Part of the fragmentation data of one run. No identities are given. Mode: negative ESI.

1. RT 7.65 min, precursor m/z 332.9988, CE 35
mass:272.9780 i:100
mass:216.9884 i:95
mass:244.9836 i:95
mass:332.9971 i:82
mass:178.9920 i:74
mass:292.9843 i:73
mass:312.9904 i:67
mass:206.9865 i:53
mass:264.9895 i:50
mass:228.9887 i:48

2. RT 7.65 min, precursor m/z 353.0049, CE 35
mass:228.9886 i:100
mass:248.9950 i:93
mass:244.9836 i:57
mass:332.9774 i:56
mass:266.9856 i:56
mass:178.9921 i:51
mass:272.9781 i:48
mass:216.9888 i:46
mass:332.9973 i:46
mass:292.9844 i:44

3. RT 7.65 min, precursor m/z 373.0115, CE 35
mass:228.9888 i:100
mass:248.9952 i:93
mass:269.0013 i:46
mass:292.9844 i:17
mass:312.9909 i:15
mass:373.0098 i:13
mass:289.0078 i:12
mass:332.9976 i:10
mass:178.9921 i:10
mass:244.9835 i:9

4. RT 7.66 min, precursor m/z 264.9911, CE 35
mass:216.9883 i:100
mass:244.9834 i:87
mass:264.9894 i:74
mass:178.9919 i:63
mass:128.9953 i:21
mass:224.9963 i:17
mass:176.9957 i:14
mass:204.9906 i:14
mass:68.9953 i:14
mass:112.9851 i:12

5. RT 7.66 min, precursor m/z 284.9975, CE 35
mass:244.9836 i:100
mass:216.9885 i:97
mass:178.9920 i:66
mass:264.9897 i:63
mass:284.9960 i:26
mass:128.9953 i:14
mass:265.0082 i:12
mass:224.9965 i:11
mass:194.9868 i:11
mass:154.9922 i:11

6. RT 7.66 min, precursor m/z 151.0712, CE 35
mass:106.0772 i:100
mass:88.0666 i:96
mass:151.0703 i:36
mass:86.0510 i:27

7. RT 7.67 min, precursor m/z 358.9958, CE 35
mass:254.9857 i:100
mass:278.9876 i:20
mass:298.9942 i:20
mass:250.9931 i:19
mass:274.9918 i:19
mass:358.9934 i:17
mass:319.0006 i:16
mass:92.9953 i:15
mass:318.9806 i:12
mass:338.9876 i:11

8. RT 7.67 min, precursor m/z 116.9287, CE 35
mass:99.9255 i:100
mass:116.9282 i:82
mass:73.0292 i:7

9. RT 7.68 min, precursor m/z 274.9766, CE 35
mass:92.9955 i:100
mass:158.9872 i:80
mass:274.9755 i:79
mass:130.9923 i:54
mass:254.9866 i:22
mass:208.9838 i:14
mass:174.9819 i:14
mass:68.9955 i:13
mass:206.9872 i:8
mass:214.9927 i:8

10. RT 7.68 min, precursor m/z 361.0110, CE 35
mass:112.9852 i:100
mass:274.9753 i:68
mass:300.9904 i:57
mass:280.9838 i:54
mass:68.9954 i:52
mass:252.9892 i:46
mass:361.0089 i:36
mass:92.9954 i:33
mass:320.9966 i:33
mass:341.0029 i:33

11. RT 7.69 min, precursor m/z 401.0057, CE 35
mass:256.9838 i:100
mass:276.9897 i:75
mass:228.9890 i:70
mass:296.9961 i:48
mass:237.0140 i:43
mass:217.0074 i:41
mass:257.0204 i:33
mass:248.9953 i:29
mass:300.9904 i:25
mass:190.9922 i:23

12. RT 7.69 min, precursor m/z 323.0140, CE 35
mass:282.9807 i:100
mass:216.9887 i:90
mass:262.9936 i:46
mass:282.9995 i:40
mass:302.9875 i:35
mass:178.9923 i:34
mass:198.9987 i:32
mass:254.9864 i:31
mass:242.9874 i:30
mass:214.9923 i:30

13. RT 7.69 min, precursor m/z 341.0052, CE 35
mass:216.9885 i:100
mass:236.9951 i:77
mass:341.0031 i:27
mass:300.9903 i:26
mass:257.0015 i:22
mass:280.9839 i:21
mass:252.9890 i:18
mass:320.9966 i:17
mass:260.9966 i:13
mass:281.0027 i:13

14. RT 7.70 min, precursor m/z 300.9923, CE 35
mass:240.9892 i:100
mass:280.9845 i:94
mass:260.9785 i:81
mass:300.9910 i:72
mass:232.9839 i:71
mass:116.9954 i:70
mass:260.9956 i:61
mass:281.0026 i:46
mass:166.9921 i:45
mass:194.9870 i:39

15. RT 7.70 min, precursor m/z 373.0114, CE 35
mass:228.9886 i:100
mass:248.9950 i:84
mass:269.0011 i:43
mass:292.9841 i:16
mass:289.0078 i:14
mass:312.9909 i:14
mass:264.9894 i:12
mass:178.9918 i:12
mass:373.0095 i:12
mass:332.9970 i:11

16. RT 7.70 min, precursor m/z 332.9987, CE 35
mass:272.9782 i:100
mass:244.9836 i:80
mass:292.9842 i:78
mass:178.9920 i:66
mass:216.9885 i:64
mass:312.9906 i:55
mass:332.9972 i:55
mass:228.9890 i:39
mass:206.9866 i:32
mass:272.9958 i:31

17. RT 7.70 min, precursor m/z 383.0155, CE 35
mass:238.9929 i:100
mass:258.9990 i:78
mass:218.9865 i:59
mass:279.0050 i:52
mass:256.9833 i:42
mass:322.9752 i:42
mass:190.9920 i:39
mass:228.9886 i:35
mass:210.9979 i:32
mass:282.9992 i:26

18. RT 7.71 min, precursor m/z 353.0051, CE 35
mass:228.9889 i:100
mass:248.9953 i:91
mass:244.9838 i:63
mass:292.9846 i:61
mass:272.9785 i:56
mass:178.9923 i:50
mass:312.9907 i:49
mass:216.9887 i:47
mass:264.9896 i:47
mass:332.9778 i:43

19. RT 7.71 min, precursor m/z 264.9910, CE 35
mass:216.9884 i:100
mass:244.9834 i:90
mass:264.9894 i:76
mass:178.9919 i:63
mass:128.9952 i:22
mass:224.9966 i:15
mass:194.9870 i:14
mass:68.9954 i:12
mass:176.9957 i:12
mass:112.9852 i:11

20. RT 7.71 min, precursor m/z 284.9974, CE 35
mass:244.9838 i:100
mass:216.9887 i:94
mass:264.9898 i:77
mass:178.9921 i:68
mass:284.9962 i:32
mass:245.0027 i:14
mass:128.9955 i:14
mass:224.9964 i:13
mass:176.9957 i:11
mass:265.0087 i:11

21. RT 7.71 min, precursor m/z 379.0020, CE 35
mass:112.9851 i:100
mass:68.9954 i:62
mass:318.9806 i:44
mass:298.9936 i:32
mass:130.9920 i:28
mass:290.9858 i:28
mass:144.9912 i:26
mass:278.9876 i:26
mass:250.9929 i:25
mass:338.9867 i:24

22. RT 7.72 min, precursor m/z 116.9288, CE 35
mass:99.9255 i:100
mass:116.9282 i:86
mass:73.0292 i:7

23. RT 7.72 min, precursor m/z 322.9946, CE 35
mass:282.9808 i:100
mass:216.9887 i:88
mass:254.9861 i:37
mass:282.9996 i:27
mass:262.9936 i:26
mass:166.9920 i:25
mass:322.9936 i:24
mass:178.9922 i:24
mass:302.9877 i:20
mass:198.9984 i:20

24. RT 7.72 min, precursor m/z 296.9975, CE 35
mass:256.9836 i:100
mass:228.9887 i:62
mass:276.9895 i:52
mass:296.9962 i:47
mass:183.0116 i:41
mass:248.9950 i:19
mass:140.9953 i:18
mass:112.9852 i:16
mass:190.9920 i:16
mass:257.0026 i:15

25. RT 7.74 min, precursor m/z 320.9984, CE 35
mass:216.9887 i:100
mass:240.9894 i:79
mass:280.9841 i:74
mass:260.9958 i:66
mass:260.9784 i:62
mass:281.0023 i:59
mass:300.9904 i:53
mass:232.9836 i:49
mass:236.9952 i:49
mass:320.9972 i:43

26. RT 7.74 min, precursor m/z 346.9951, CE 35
mass:130.9921 i:100
mass:306.9806 i:88
mass:112.9852 i:63
mass:68.9954 i:51
mass:266.9876 i:51
mass:346.9930 i:51
mass:307.0002 i:47
mass:286.9937 i:46
mass:326.9867 i:44
mass:218.9865 i:43

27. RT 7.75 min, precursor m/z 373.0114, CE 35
mass:228.9886 i:100
mass:248.9948 i:91
mass:269.0010 i:46
mass:292.9839 i:19
mass:312.9904 i:15
mass:264.9893 i:14
mass:373.0093 i:13
mass:266.9858 i:12
mass:332.9968 i:12
mass:289.0074 i:12

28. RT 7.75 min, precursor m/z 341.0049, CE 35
mass:216.9884 i:100
mass:236.9948 i:65
mass:300.9902 i:28
mass:280.9839 i:26
mass:257.0008 i:23
mass:252.9886 i:22
mass:341.0030 i:22
mass:320.9964 i:21
mass:281.0031 i:12
mass:254.9856 i:12

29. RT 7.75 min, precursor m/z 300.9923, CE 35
mass:240.9892 i:100
mass:260.9784 i:96
mass:280.9842 i:93
mass:232.9837 i:86
mass:116.9953 i:73
mass:300.9906 i:64
mass:260.9955 i:61
mass:281.0020 i:53
mass:216.9885 i:50
mass:166.9919 i:50

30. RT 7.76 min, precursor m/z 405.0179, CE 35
mass:240.9889 i:100
mass:260.9950 i:65
mass:281.0011 i:55
mass:301.0078 i:29
mass:324.9904 i:13
mass:304.9846 i:12
mass:256.9834 i:12
mass:344.9976 i:10
mass:254.9860 i:9
mass:284.9778 i:9

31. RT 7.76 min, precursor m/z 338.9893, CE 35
mass:278.9865 i:100
mass:232.9834 i:99
mass:92.9953 i:87
mass:254.9854 i:86
mass:258.9990 i:72
mass:318.9808 i:72
mass:204.9885 i:72
mass:183.0115 i:69
mass:298.9750 i:66
mass:116.9953 i:66

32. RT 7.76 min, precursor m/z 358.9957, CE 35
mass:254.9856 i:100
mass:278.9874 i:20
mass:358.9935 i:19
mass:274.9918 i:18
mass:250.9931 i:17
mass:298.9939 i:17
mass:318.9805 i:16
mass:319.0005 i:15
mass:230.9870 i:14
mass:290.9857 i:13

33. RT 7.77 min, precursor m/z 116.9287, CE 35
mass:99.9254 i:100
mass:116.9281 i:86
mass:73.0292 i:6

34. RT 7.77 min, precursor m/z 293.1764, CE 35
mass:221.1539 i:100
mass:236.1048 i:65
mass:220.1462 i:51
mass:192.1151 i:7
mass:205.1228 i:6
mass:71.0135 i:5
mass:293.1751 i:5
mass:177.0915 i:5

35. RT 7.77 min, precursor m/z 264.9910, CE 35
mass:216.9886 i:100
mass:244.9835 i:90
mass:264.9898 i:87
mass:178.9920 i:63
mass:224.9967 i:17
mass:176.9959 i:17
mass:68.9955 i:13
mass:112.9852 i:12
mass:128.9955 i:12
mass:204.9910 i:11

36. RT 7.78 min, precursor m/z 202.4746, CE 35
mass:116.9953 i:100
mass:116.9280 i:84
mass:182.9868 i:46
mass:154.9919 i:31
mass:99.9253 i:9
mass:117.9282 i:9
mass:132.9903 i:8
mass:68.9955 i:7
mass:183.0058 i:7
mass:121.8703 i:6

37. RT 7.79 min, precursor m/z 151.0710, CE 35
mass:88.0667 i:100
mass:106.0772 i:98
mass:151.0703 i:35
mass:86.0510 i:32

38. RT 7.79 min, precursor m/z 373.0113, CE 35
mass:228.9888 i:100
mass:248.9952 i:94
mass:269.0011 i:50
mass:312.9908 i:21
mass:292.9843 i:20
mass:266.9859 i:20
mass:178.9921 i:14
mass:332.9969 i:13
mass:373.0094 i:13
mass:272.9786 i:13

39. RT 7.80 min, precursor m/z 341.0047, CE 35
mass:216.9887 i:100
mass:236.9954 i:69
mass:254.9859 i:56
mass:300.9906 i:46
mass:280.9843 i:45
mass:341.0034 i:36
mass:252.9892 i:35
mass:320.9970 i:31
mass:232.9840 i:29
mass:257.0014 i:25

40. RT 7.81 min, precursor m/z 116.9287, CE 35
mass:99.9253 i:100
mass:116.9280 i:87
mass:73.0291 i:6

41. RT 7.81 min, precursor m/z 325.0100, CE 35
mass:264.9896 i:100
mass:216.9886 i:88
mass:244.9836 i:85
mass:284.9959 i:44
mass:304.9836 i:39
mass:305.0024 i:38
mass:178.9921 i:37
mass:214.9928 i:31
mass:183.0116 i:30
mass:284.9781 i:28

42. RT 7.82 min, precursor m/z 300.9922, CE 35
mass:240.9890 i:100
mass:232.9837 i:73
mass:260.9784 i:73
mass:116.9954 i:70
mass:280.9841 i:64
mass:260.9954 i:61
mass:281.0018 i:59
mass:300.9904 i:54
mass:216.9886 i:44
mass:204.9886 i:33

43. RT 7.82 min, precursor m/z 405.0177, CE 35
mass:240.9887 i:100
mass:260.9948 i:86
mass:281.0010 i:69
mass:301.0075 i:25
mass:324.9906 i:21
mass:304.9846 i:16
mass:256.9838 i:13
mass:321.0147 i:10
mass:284.9787 i:10
mass:365.0028 i:10

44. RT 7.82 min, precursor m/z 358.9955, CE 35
mass:254.9856 i:100
mass:250.9932 i:23
mass:298.9940 i:22
mass:278.9874 i:22
mass:318.9807 i:19
mass:358.9934 i:18
mass:338.9874 i:18
mass:274.9919 i:17
mass:319.0006 i:16
mass:290.9859 i:15

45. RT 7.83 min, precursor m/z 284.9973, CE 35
mass:78.9587 i:100
mass:244.9837 i:35
mass:216.9886 i:34
mass:264.9896 i:26
mass:178.9920 i:20
mass:284.9958 i:9
mass:245.0027 i:5
mass:265.0081 i:5
mass:224.9966 i:5
mass:194.9867 i:4

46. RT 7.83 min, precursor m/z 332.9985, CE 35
mass:272.9782 i:100
mass:292.9843 i:96
mass:244.9836 i:93
mass:332.9972 i:76
mass:312.9906 i:73
mass:216.9885 i:72
mass:228.9887 i:72
mass:178.9922 i:70
mass:252.9893 i:65
mass:272.9959 i:64

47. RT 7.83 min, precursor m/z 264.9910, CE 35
mass:216.9887 i:100
mass:264.9899 i:91
mass:244.9839 i:79
mass:178.9922 i:46
mass:224.9970 i:17
mass:194.9872 i:12
mass:176.9959 i:11
mass:68.9955 i:10
mass:128.9956 i:9
mass:166.9921 i:9

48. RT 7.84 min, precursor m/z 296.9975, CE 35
mass:256.9836 i:100
mass:296.9960 i:91
mass:228.9886 i:76
mass:276.9897 i:68
mass:248.9950 i:41
mass:183.0116 i:29
mass:190.9922 i:20
mass:140.9952 i:18
mass:257.0024 i:13
mass:184.0193 i:13

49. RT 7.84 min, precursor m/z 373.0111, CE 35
mass:228.9887 i:100
mass:248.9950 i:87
mass:269.0010 i:47
mass:292.9842 i:22
mass:312.9903 i:16
mass:332.9967 i:16
mass:266.9857 i:15
mass:264.9893 i:15
mass:289.0074 i:14
mass:373.0096 i:14

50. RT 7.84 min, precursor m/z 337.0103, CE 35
mass:256.9836 i:100
mass:276.9895 i:92
mass:228.9886 i:86
mass:296.9959 i:70
mass:248.9952 i:51
mass:232.9835 i:41
mass:316.9837 i:29
mass:190.9921 i:26
mass:317.0027 i:26
mass:268.9833 i:23

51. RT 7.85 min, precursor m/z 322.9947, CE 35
mass:282.9804 i:100
mass:216.9886 i:90
mass:254.9860 i:34
mass:302.9869 i:33
mass:282.9991 i:33
mass:262.9933 i:26
mass:322.9936 i:21
mass:303.0061 i:20
mass:166.9920 i:19
mass:214.9924 i:18

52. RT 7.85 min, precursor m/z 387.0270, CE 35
mass:222.9981 i:100
mass:243.0044 i:90
mass:263.0105 i:78
mass:306.9805 i:42
mass:282.9799 i:39
mass:216.9886 i:38
mass:202.9920 i:33
mass:306.9998 i:28
mass:326.9872 i:27
mass:286.9937 i:26

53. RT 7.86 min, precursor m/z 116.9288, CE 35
mass:99.9254 i:100
mass:116.9281 i:86
mass:73.0292 i:5

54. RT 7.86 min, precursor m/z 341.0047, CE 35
mass:216.9886 i:100
mass:280.9839 i:68
mass:236.9952 i:67
mass:254.9856 i:62
mass:300.9903 i:58
mass:252.9890 i:48
mass:341.0033 i:44
mass:320.9968 i:38
mass:281.0031 i:28
mass:232.9839 i:28

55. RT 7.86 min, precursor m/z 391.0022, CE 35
mass:266.9856 i:100
mass:286.9918 i:34
mass:216.9887 i:31
mass:330.9810 i:19
mass:391.0000 i:17
mass:290.9876 i:16
mass:350.9876 i:14
mass:262.9930 i:13
mass:244.9837 i:13
mass:306.9987 i:12

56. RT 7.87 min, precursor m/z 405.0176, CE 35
mass:240.9886 i:100
mass:260.9947 i:81
mass:281.0009 i:57
mass:301.0073 i:22
mass:324.9903 i:21
mass:304.9843 i:14
mass:344.9968 i:13
mass:256.9837 i:12
mass:276.9892 i:12
mass:405.0163 i:10

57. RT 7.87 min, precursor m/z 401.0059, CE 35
mass:256.9836 i:100
mass:276.9894 i:76
mass:228.9889 i:63
mass:296.9961 i:52
mass:300.9902 i:46
mass:237.0141 i:44
mass:257.0200 i:43
mass:320.9964 i:42
mass:266.9856 i:42
mass:217.0074 i:41

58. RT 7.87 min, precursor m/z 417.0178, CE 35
mass:272.9948 i:100
mass:268.9832 i:77
mass:252.9887 i:75
mass:293.0010 i:55
mass:316.9844 i:52
mass:336.9904 i:52
mass:356.9969 i:43
mass:288.9892 i:41
mass:296.9780 i:40
mass:313.0078 i:39

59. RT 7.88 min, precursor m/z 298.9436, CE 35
mass:298.9422 i:100
mass:79.9570 i:27
mass:146.9870 i:16
mass:98.9554 i:12
mass:238.9931 i:8
mass:278.9857 i:7
mass:258.9992 i:6
mass:190.9921 i:5
mass:218.9866 i:5
mass:92.9954 i:4

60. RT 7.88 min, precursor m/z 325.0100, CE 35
mass:264.9894 i:100
mass:244.9835 i:78
mass:216.9885 i:77
mass:304.9837 i:47
mass:284.9957 i:45
mass:305.0024 i:41
mass:190.9925 i:34
mass:284.9779 i:33
mass:256.9835 i:29
mass:183.0117 i:27

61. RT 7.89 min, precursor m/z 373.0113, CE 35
mass:228.9886 i:100
mass:248.9948 i:88
mass:269.0009 i:47
mass:292.9839 i:24
mass:266.9856 i:20
mass:312.9904 i:20
mass:264.9886 i:18
mass:332.9967 i:18
mass:178.9919 i:15
mass:353.0029 i:14

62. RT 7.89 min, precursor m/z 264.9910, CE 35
mass:216.9884 i:100
mass:264.9895 i:93
mass:244.9836 i:48
mass:178.9920 i:38
mass:68.9954 i:7
mass:197.0018 i:7
mass:176.9956 i:7
mass:194.9867 i:7
mass:245.0022 i:7
mass:224.9968 i:6

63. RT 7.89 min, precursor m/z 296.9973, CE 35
mass:256.9835 i:100
mass:296.9958 i:97
mass:228.9886 i:80
mass:276.9895 i:72
mass:248.9950 i:49
mass:183.0115 i:30
mass:140.9952 i:19
mass:190.9921 i:17
mass:68.9954 i:14
mass:112.9852 i:11

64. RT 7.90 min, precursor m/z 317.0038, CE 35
mass:256.9839 i:100
mass:276.9898 i:67
mass:296.9962 i:62
mass:228.9889 i:61
mass:248.9953 i:38
mass:112.9853 i:35
mass:317.0032 i:24
mass:190.9921 i:19
mass:116.9953 i:13
mass:232.9841 i:11

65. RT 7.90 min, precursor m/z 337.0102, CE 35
mass:256.9838 i:100
mass:296.9962 i:87
mass:276.9897 i:83
mass:228.9889 i:79
mass:248.9953 i:55
mass:316.9840 i:35
mass:317.0025 i:33
mass:232.9837 i:31
mass:204.9887 i:25
mass:268.9833 i:25

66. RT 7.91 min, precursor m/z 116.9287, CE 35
mass:99.9254 i:100
mass:116.9281 i:85
mass:73.0292 i:5

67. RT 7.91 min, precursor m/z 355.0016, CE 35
mass:294.9803 i:100
mass:266.9856 i:93
mass:314.9867 i:85
mass:228.9888 i:62
mass:210.9980 i:50
mass:274.9930 i:43
mass:231.0043 i:43
mass:204.9886 i:42
mass:334.9934 i:40
mass:244.9834 i:34

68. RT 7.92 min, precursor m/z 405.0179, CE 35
mass:240.9890 i:100
mass:260.9951 i:78
mass:281.0012 i:69
mass:301.0078 i:28
mass:324.9909 i:24
mass:304.9845 i:17
mass:344.9970 i:15
mass:276.9896 i:13
mass:256.9842 i:11
mass:405.0168 i:10

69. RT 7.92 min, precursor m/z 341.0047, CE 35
mass:216.9888 i:100
mass:300.9904 i:78
mass:236.9953 i:73
mass:280.9838 i:66
mass:252.9891 i:61
mass:320.9967 i:58
mass:341.0030 i:45
mass:254.9859 i:44
mass:260.9966 i:35
mass:320.9774 i:32

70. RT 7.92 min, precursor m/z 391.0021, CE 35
mass:266.9855 i:100
mass:286.9917 i:44
mass:216.9886 i:28
mass:330.9807 i:18
mass:350.9874 i:16
mass:310.9944 i:16
mass:391.0003 i:15
mass:306.9987 i:14
mass:331.0008 i:13
mass:302.9861 i:13

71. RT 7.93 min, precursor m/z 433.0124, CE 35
mass:288.9892 i:100
mass:240.9885 i:95
mass:268.9831 i:94
mass:308.9957 i:71
mass:249.0134 i:62
mass:229.0074 i:61
mass:269.0196 i:57
mass:306.9804 i:54
mass:289.0259 i:45
mass:329.0022 i:43

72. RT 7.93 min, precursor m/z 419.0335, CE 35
mass:255.0046 i:100
mass:234.9984 i:71
mass:275.0106 i:62
mass:318.9808 i:51
mass:294.9804 i:47
mass:295.0168 i:42
mass:266.9857 i:41
mass:338.9869 i:35
mass:228.9888 i:35
mass:298.9938 i:31

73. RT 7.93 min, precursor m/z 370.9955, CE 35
mass:266.9852 i:100
mass:216.9884 i:91
mass:244.9836 i:69
mass:290.9868 i:52
mass:310.9937 i:49
mass:330.9806 i:49
mass:264.9893 i:46
mass:262.9929 i:40
mass:286.9914 i:40
mass:350.9868 i:39

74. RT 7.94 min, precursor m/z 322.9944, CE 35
mass:282.9806 i:100
mass:216.9887 i:74
mass:302.9871 i:36
mass:254.9858 i:35
mass:282.9993 i:28
mass:262.9932 i:25
mass:322.9933 i:20
mass:303.0064 i:17
mass:242.9870 i:17
mass:116.9954 i:16

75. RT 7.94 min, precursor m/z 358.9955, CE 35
mass:254.9856 i:100
mass:278.9869 i:23
mass:318.9808 i:23
mass:298.9938 i:22
mass:274.9916 i:20
mass:358.9934 i:19
mass:290.9858 i:17
mass:338.9871 i:16
mass:92.9954 i:15
mass:250.9931 i:14

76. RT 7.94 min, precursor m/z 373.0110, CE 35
mass:228.9889 i:100
mass:248.9952 i:93
mass:269.0012 i:48
mass:292.9842 i:31
mass:312.9906 i:30
mass:266.9859 i:29
mass:332.9777 i:22
mass:332.9971 i:22
mass:264.9891 i:21
mass:216.9888 i:20

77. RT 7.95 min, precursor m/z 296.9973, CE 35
mass:296.9959 i:100
mass:256.9834 i:98
mass:228.9886 i:84
mass:276.9895 i:66
mass:248.9950 i:51
mass:183.0115 i:30
mass:190.9922 i:17
mass:112.9852 i:15
mass:140.9953 i:14
mass:277.0083 i:12

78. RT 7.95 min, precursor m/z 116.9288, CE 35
mass:99.9254 i:100
mass:116.9281 i:85
mass:73.0292 i:4

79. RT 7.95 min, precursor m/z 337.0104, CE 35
mass:256.9837 i:100
mass:296.9961 i:97
mass:228.9890 i:89
mass:276.9896 i:85
mass:248.9952 i:65
mass:316.9836 i:49
mass:268.9835 i:45
mass:317.0027 i:37
mass:232.9838 i:29
mass:337.0097 i:28

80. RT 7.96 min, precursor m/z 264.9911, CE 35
mass:216.9888 i:100
mass:264.9898 i:84
mass:244.9837 i:74
mass:178.9921 i:42
mass:128.9954 i:12
mass:68.9954 i:11
mass:245.0031 i:11
mass:112.9852 i:10
mass:224.9968 i:9
mass:176.9956 i:9

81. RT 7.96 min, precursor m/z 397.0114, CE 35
mass:268.9832 i:100
mass:112.9851 i:100
mass:316.9841 i:99
mass:240.9888 i:81
mass:336.9905 i:78
mass:356.9767 i:67
mass:296.9782 i:64
mass:288.9893 i:62
mass:272.9948 i:57
mass:356.9973 i:51

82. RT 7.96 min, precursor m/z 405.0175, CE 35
mass:240.9886 i:100
mass:260.9947 i:91
mass:281.0008 i:65
mass:301.0074 i:24
mass:324.9902 i:21
mass:344.9964 i:17
mass:304.9842 i:16
mass:284.9778 i:13
mass:256.9835 i:12
mass:278.9854 i:11

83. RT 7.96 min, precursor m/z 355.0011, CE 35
mass:266.9858 i:100
mass:314.9871 i:74
mass:294.9808 i:73
mass:228.9890 i:55
mass:334.9938 i:33
mass:274.9935 i:32
mass:210.9983 i:29
mass:231.0047 i:28
mass:244.9839 i:27
mass:295.0000 i:27

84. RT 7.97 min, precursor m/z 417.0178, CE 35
mass:272.9950 i:100
mass:252.9888 i:84
mass:316.9846 i:78
mass:336.9909 i:65
mass:268.9837 i:64
mass:293.0013 i:61
mass:356.9972 i:50
mass:288.9895 i:47
mass:356.9772 i:44
mass:240.9891 i:40

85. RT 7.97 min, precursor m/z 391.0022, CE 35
mass:266.9855 i:100
mass:286.9919 i:35
mass:216.9886 i:34
mass:330.9810 i:19
mass:350.9873 i:16
mass:302.9863 i:16
mass:391.0003 i:15
mass:290.9875 i:15
mass:310.9945 i:14
mass:306.9986 i:12

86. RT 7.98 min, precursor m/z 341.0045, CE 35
mass:216.9885 i:100
mass:300.9903 i:97
mass:236.9951 i:92
mass:280.9837 i:77
mass:252.9889 i:75
mass:341.0029 i:71
mass:320.9966 i:71
mass:254.9856 i:70
mass:320.9778 i:52
mass:272.9952 i:42

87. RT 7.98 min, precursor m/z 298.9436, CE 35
mass:298.9423 i:100
mass:79.9570 i:23
mass:98.9554 i:12
mass:278.9858 i:11
mass:238.9929 i:9
mass:258.9992 i:6
mass:218.9866 i:5
mass:190.9921 i:5
mass:279.0050 i:4
mass:210.9982 i:4

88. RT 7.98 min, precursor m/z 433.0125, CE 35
mass:288.9893 i:100
mass:268.9833 i:96
mass:240.9887 i:86
mass:308.9961 i:70
mass:249.0136 i:60
mass:269.0197 i:53
mass:229.0076 i:52
mass:278.9853 i:46
mass:332.9963 i:43
mass:312.9894 i:41

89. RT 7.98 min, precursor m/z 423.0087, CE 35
mass:278.9855 i:100
mass:298.9922 i:63
mass:318.9985 i:27
mass:362.9873 i:24
mass:314.9863 i:23
mass:423.0064 i:19
mass:342.9803 i:17
mass:274.9932 i:17
mass:343.0008 i:17
mass:276.9893 i:17

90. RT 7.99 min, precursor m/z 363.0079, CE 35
mass:170.9869 i:100
mass:282.9994 i:89
mass:302.9865 i:87
mass:342.9810 i:66
mass:322.9749 i:64
mass:256.9837 i:62
mass:262.9930 i:58
mass:303.0061 i:50
mass:294.9807 i:48
mass:322.9934 i:48

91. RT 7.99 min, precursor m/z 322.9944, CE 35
mass:282.9807 i:100
mass:216.9888 i:80
mass:302.9873 i:42
mass:282.9994 i:40
mass:254.9861 i:40
mass:262.9934 i:32
mass:322.9937 i:25
mass:303.0061 i:25
mass:234.9988 i:21
mass:92.9954 i:19

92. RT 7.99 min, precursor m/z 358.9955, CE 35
mass:254.9856 i:100
mass:318.9807 i:31
mass:358.9938 i:30
mass:278.9871 i:29
mass:298.9937 i:27
mass:338.9868 i:25
mass:290.9860 i:22
mass:319.0002 i:22
mass:250.9928 i:19
mass:92.9953 i:17

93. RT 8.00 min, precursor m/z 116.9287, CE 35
mass:99.9255 i:100
mass:116.9282 i:91
mass:73.0293 i:5

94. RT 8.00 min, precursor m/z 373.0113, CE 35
mass:228.9886 i:100
mass:248.9949 i:86
mass:269.0009 i:51
mass:292.9836 i:36
mass:266.9853 i:35
mass:264.9890 i:32
mass:312.9902 i:29
mass:332.9964 i:25
mass:332.9772 i:22
mass:216.9886 i:21

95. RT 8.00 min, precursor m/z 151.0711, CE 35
mass:88.0666 i:100
mass:106.0771 i:93
mass:151.0702 i:39
mass:86.0509 i:32

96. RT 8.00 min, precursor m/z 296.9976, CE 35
mass:256.9835 i:100
mass:296.9959 i:94
mass:228.9886 i:73
mass:276.9895 i:69
mass:248.9949 i:40
mass:183.0117 i:32
mass:190.9921 i:20
mass:112.9851 i:14
mass:257.0027 i:13
mass:140.9950 i:12

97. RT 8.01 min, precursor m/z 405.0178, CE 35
mass:240.9886 i:100
mass:260.9945 i:86
mass:281.0008 i:70
mass:301.0074 i:27
mass:324.9901 i:27
mass:304.9841 i:19
mass:344.9966 i:19
mass:278.9856 i:16
mass:276.9888 i:14
mass:405.0154 i:13

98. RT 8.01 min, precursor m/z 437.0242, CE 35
mass:272.9950 i:100
mass:252.9888 i:73
mass:293.0013 i:64
mass:313.0080 i:37
mass:336.9909 i:34
mass:316.9846 i:24
mass:356.9972 i:23
mass:268.9836 i:22
mass:288.9896 i:19
mass:437.0206 i:18

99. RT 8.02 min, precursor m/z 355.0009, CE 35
mass:266.9857 i:100
mass:314.9870 i:82
mass:294.9806 i:78
mass:228.9888 i:65
mass:334.9935 i:37
mass:294.9998 i:33
mass:274.9932 i:31
mass:244.9838 i:26
mass:210.9981 i:25
mass:315.0064 i:25

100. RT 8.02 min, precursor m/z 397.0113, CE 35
mass:316.9844 i:100
mass:268.9833 i:98
mass:130.9921 i:96
mass:336.9907 i:77
mass:356.9769 i:65
mass:288.9892 i:62
mass:112.9852 i:60
mass:240.9890 i:59
mass:356.9971 i:57
mass:296.9783 i:52

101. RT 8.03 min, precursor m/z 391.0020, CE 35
mass:266.9854 i:100
mass:286.9918 i:41
mass:216.9886 i:36
mass:330.9808 i:22
mass:302.9861 i:20
mass:350.9870 i:18
mass:264.9893 i:13
mass:391.0001 i:13
mass:310.9939 i:12
mass:290.9875 i:11

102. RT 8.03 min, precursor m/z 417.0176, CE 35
mass:272.9949 i:100
mass:252.9891 i:77
mass:336.9908 i:59
mass:293.0017 i:55
mass:316.9846 i:52
mass:268.9837 i:50
mass:288.9893 i:45
mass:356.9969 i:43
mass:356.9775 i:42
mass:296.9787 i:40

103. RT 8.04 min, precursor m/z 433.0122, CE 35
mass:288.9894 i:100
mass:268.9835 i:95
mass:240.9890 i:79
mass:308.9960 i:62
mass:306.9803 i:56
mass:249.0138 i:46
mass:269.0199 i:44
mass:278.9853 i:43
mass:312.9900 i:43
mass:229.0075 i:41

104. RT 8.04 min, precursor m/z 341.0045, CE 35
mass:300.9898 i:100
mass:254.9855 i:79
mass:216.9884 i:77
mass:280.9835 i:76
mass:252.9887 i:74
mass:341.0026 i:73
mass:320.9964 i:63
mass:236.9950 i:48
mass:320.9770 i:44
mass:272.9951 i:35

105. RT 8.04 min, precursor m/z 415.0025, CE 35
mass:306.9807 i:100
mass:270.9991 i:96
mass:250.9933 i:96
mass:334.9755 i:91
mass:354.9812 i:90
mass:374.9875 i:85
mass:268.9836 i:81
mass:290.9856 i:76
mass:240.9890 i:70
mass:222.9985 i:57

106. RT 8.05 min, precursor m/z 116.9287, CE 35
mass:99.9254 i:100
mass:116.9280 i:89
mass:73.0291 i:4

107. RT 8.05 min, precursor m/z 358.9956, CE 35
mass:254.9857 i:100
mass:318.9807 i:46
mass:290.9856 i:30
mass:358.9936 i:30
mass:278.9867 i:28
mass:298.9936 i:28
mass:338.9869 i:26
mass:274.9917 i:21
mass:250.9930 i:20
mass:319.0002 i:18

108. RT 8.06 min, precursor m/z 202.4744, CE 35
mass:116.9952 i:100
mass:116.9280 i:86
mass:182.9867 i:43
mass:154.9922 i:28
mass:99.9255 i:13
mass:117.9282 i:11
mass:86.0998 i:10
mass:155.0614 i:9
mass:135.0046 i:8
mass:157.0944 i:8

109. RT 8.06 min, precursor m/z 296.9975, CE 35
mass:256.9834 i:100
mass:296.9959 i:86
mass:228.9885 i:73
mass:276.9894 i:69
mass:248.9947 i:39
mass:183.0114 i:29
mass:190.9922 i:20
mass:112.9852 i:16
mass:68.9954 i:14
mass:140.9952 i:10

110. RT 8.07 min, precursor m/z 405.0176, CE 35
mass:240.9890 i:100
mass:260.9951 i:93
mass:281.0012 i:70
mass:301.0081 i:29
mass:324.9907 i:25
mass:344.9969 i:18
mass:304.9842 i:18
mass:276.9893 i:18
mass:278.9858 i:17
mass:344.9774 i:15

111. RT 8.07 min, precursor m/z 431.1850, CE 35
mass:267.0040 i:100
mass:287.0102 i:95
mass:302.9856 i:90
mass:355.1669 i:83
mass:330.9802 i:81
mass:431.1828 i:78
mass:306.9800 i:75
mass:350.9864 i:65
mass:246.9982 i:64
mass:385.1775 i:61

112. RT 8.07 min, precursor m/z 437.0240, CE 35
mass:272.9948 i:100
mass:252.9887 i:66
mass:293.0011 i:62
mass:313.0077 i:43
mass:336.9905 i:29
mass:356.9969 i:24
mass:316.9843 i:24
mass:290.9856 i:23
mass:356.9774 i:17
mass:376.9842 i:16

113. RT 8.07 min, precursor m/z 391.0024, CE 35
mass:266.9854 i:100
mass:286.9916 i:45
mass:216.9885 i:35
mass:350.9867 i:26
mass:330.9808 i:24
mass:302.9861 i:21
mass:391.0001 i:18
mass:370.9931 i:17
mass:290.9873 i:15
mass:306.9986 i:13

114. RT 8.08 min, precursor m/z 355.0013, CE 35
mass:266.9857 i:100
mass:314.9869 i:83
mass:294.9806 i:80
mass:228.9889 i:63
mass:334.9935 i:36
mass:274.9933 i:33
mass:204.9888 i:30
mass:315.0063 i:27
mass:294.9995 i:26
mass:216.9887 i:25

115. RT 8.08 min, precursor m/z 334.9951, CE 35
mass:294.9804 i:100
mass:314.9869 i:95
mass:266.9857 i:88
mass:228.9890 i:60
mass:334.9936 i:43
mass:274.9933 i:38
mass:294.9998 i:36
mass:315.0068 i:28
mass:246.9986 i:23
mass:226.9927 i:21

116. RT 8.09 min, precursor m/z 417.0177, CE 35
mass:272.9946 i:100
mass:336.9902 i:71
mass:252.9886 i:58
mass:356.9966 i:58
mass:293.0009 i:56
mass:356.9761 i:55
mass:290.9851 i:55
mass:268.9831 i:55
mass:316.9842 i:50
mass:288.9888 i:42

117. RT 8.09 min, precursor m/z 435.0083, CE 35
mass:290.9854 i:100
mass:306.9807 i:66
mass:374.9874 i:59
mass:310.9923 i:54
mass:354.9809 i:54
mass:334.9753 i:52
mass:240.9888 i:51
mass:326.9862 i:44
mass:268.9834 i:44
mass:394.9941 i:41

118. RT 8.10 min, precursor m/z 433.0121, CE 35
mass:268.9836 i:100
mass:240.9889 i:93
mass:308.9960 i:84
mass:288.9895 i:79
mass:306.9805 i:68
mass:332.9967 i:48
mass:249.0138 i:47
mass:329.0024 i:44
mass:256.9838 i:43
mass:352.9839 i:41

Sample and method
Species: Homo sapiens
Instrument: Thermo Orbitrap Fusion Lumos Tribrid
Study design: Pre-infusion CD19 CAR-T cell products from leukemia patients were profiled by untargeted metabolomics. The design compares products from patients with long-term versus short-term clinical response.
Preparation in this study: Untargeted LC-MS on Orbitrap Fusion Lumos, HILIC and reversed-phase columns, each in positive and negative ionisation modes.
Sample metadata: material: pre-infusion CD19 CAR-T cells; method: reversed-phase negative mode; clinical group: leukemia; sample source: CAR-T cells
Title: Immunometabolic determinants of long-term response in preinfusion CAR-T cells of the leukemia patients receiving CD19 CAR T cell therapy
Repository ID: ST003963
